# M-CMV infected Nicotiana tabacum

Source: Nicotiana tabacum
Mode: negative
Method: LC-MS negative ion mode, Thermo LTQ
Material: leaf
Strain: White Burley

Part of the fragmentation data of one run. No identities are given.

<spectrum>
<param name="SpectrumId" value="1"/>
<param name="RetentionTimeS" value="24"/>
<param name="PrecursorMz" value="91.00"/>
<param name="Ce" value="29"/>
<MZ>90.74 89.04 71.94</MZ>
<ab>100 1 1</ab>
</spectrum>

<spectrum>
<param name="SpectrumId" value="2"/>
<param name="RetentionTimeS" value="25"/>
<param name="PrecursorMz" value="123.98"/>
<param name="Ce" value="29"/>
<MZ>61.75 79.55 123.91 104.77 96.55 59.72</MZ>
<ab>100 90 28 6 3 3</ab>
</spectrum>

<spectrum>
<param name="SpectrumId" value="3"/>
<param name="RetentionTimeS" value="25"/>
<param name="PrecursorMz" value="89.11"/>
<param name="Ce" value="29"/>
<MZ>88.80 70.93</MZ>
<ab>100 1</ab>
</spectrum>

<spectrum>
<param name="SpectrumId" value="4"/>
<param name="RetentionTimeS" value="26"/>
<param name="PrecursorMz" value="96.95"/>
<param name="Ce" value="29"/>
<MZ>96.72 52.73</MZ>
<ab>100 3</ab>
</spectrum>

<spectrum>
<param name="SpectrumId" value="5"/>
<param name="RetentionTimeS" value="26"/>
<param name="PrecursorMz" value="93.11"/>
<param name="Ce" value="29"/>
<MZ>92.77 91.89</MZ>
<ab>100 4</ab>
</spectrum>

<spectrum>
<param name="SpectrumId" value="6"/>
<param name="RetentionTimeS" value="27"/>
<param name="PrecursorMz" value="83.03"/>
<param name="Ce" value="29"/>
<MZ>82.75 80.95</MZ>
<ab>100 1</ab>
</spectrum>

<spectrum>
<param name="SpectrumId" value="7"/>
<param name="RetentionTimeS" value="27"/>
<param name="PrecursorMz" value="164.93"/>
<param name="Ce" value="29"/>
<MZ>136.88 120.97 148.74 101.85 165.02 73.85 132.93 135.82 74.77 92.88</MZ>
<ab>100 70 64 60 41 35 32 31 28 18</ab>
</spectrum>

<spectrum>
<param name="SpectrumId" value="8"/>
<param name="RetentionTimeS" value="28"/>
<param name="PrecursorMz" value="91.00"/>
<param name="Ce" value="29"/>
<MZ>90.61 71.89</MZ>
<ab>100 1</ab>
</spectrum>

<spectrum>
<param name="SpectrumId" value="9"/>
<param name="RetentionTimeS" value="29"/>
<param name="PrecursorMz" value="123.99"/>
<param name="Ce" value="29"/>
<MZ>61.73 79.79 123.84 79.16 104.98 103.93 96.75 91.60 92.96</MZ>
<ab>100 58 34 23 9 3 2 2 2</ab>
</spectrum>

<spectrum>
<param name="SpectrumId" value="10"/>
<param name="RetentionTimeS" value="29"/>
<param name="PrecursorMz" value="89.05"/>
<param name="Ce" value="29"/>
<MZ>88.81 58.93</MZ>
<ab>100 1</ab>
</spectrum>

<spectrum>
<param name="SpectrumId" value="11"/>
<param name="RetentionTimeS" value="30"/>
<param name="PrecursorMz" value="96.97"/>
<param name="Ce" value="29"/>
<MZ>96.66 52.79</MZ>
<ab>100 3</ab>
</spectrum>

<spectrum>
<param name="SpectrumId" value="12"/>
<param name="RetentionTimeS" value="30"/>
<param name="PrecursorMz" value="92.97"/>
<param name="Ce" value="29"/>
<MZ>92.77 91.86</MZ>
<ab>100 7</ab>
</spectrum>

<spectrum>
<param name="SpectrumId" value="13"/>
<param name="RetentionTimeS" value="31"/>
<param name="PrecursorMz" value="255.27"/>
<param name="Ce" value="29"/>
<MZ>255.15 211.29 212.88 237.23 233.87 180.94 226.92 236.09 194.98 161.90</MZ>
<ab>100 39 38 35 29 24 16 14 13 11</ab>
</spectrum>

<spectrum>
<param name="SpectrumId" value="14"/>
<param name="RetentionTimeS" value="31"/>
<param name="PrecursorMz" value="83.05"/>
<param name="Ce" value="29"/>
<MZ>82.80</MZ>
<ab>100</ab>
</spectrum>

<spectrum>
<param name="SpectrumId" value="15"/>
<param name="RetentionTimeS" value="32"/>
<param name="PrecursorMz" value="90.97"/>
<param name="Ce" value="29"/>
<MZ>90.74 89.87</MZ>
<ab>100 9</ab>
</spectrum>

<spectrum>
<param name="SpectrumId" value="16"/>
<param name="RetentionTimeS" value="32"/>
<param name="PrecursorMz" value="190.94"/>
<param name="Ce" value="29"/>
<MZ>110.82 172.77</MZ>
<ab>100 26</ab>
</spectrum>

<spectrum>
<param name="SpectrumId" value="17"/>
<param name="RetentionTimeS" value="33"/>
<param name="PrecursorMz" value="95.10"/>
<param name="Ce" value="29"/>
<MZ>94.84 85.83 63.74 58.85 86.89 83.87</MZ>
<ab>100 6 4 4 1 1</ab>
</spectrum>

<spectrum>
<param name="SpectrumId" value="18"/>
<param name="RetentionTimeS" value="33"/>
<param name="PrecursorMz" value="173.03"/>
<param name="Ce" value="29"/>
<MZ>128.80 110.81 84.92</MZ>
<ab>100 54 3</ab>
</spectrum>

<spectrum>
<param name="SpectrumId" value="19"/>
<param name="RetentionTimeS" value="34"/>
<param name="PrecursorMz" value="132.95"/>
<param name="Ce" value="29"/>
<MZ>132.81 114.88 86.89</MZ>
<ab>100 13 1</ab>
</spectrum>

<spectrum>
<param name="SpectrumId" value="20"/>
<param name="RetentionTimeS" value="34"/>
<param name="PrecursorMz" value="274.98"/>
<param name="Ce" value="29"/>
<MZ>158.87 157.87 114.90 256.99 159.80</MZ>
<ab>100 27 9 6 4</ab>
</spectrum>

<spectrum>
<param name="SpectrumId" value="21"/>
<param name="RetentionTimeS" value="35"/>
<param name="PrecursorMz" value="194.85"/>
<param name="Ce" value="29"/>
<MZ>96.75 132.76</MZ>
<ab>100 4</ab>
</spectrum>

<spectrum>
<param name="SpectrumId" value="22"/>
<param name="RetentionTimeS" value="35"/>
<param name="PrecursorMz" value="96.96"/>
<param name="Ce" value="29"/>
<MZ>96.71</MZ>
<ab>100</ab>
</spectrum>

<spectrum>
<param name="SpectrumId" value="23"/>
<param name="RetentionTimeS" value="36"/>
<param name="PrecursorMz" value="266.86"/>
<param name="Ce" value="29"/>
<MZ>132.82</MZ>
<ab>100</ab>
</spectrum>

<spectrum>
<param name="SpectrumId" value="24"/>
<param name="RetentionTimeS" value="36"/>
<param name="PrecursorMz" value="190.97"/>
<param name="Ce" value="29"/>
<MZ>110.78 172.79 128.86</MZ>
<ab>100 33 2</ab>
</spectrum>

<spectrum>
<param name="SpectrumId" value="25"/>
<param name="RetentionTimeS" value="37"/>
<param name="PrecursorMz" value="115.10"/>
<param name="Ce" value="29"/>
<MZ>114.92 70.93</MZ>
<ab>100 5</ab>
</spectrum>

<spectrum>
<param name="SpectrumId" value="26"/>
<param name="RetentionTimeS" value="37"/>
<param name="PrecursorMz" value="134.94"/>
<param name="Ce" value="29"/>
<MZ>134.78 115.90 117.02 88.94 74.80 115.01 87.87</MZ>
<ab>100 6 6 2 1 1 1</ab>
</spectrum>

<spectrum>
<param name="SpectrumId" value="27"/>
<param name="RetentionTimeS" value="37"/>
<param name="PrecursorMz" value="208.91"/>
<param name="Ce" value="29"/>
<MZ>190.86 134.93 145.88 164.93 131.93</MZ>
<ab>100 10 7 7 4</ab>
</spectrum>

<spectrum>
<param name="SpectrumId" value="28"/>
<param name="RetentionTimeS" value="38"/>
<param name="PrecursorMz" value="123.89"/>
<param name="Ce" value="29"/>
<MZ>61.78 79.56 123.83</MZ>
<ab>100 74 58</ab>
</spectrum>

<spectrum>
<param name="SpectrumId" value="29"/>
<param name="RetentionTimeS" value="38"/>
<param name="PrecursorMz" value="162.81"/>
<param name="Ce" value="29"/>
<MZ>117.72 61.80 162.74 118.77</MZ>
<ab>100 91 58 4</ab>
</spectrum>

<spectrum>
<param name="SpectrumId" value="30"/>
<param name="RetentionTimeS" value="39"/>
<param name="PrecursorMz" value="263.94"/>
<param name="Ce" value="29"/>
<MZ>162.81 218.70</MZ>
<ab>100 12</ab>
</spectrum>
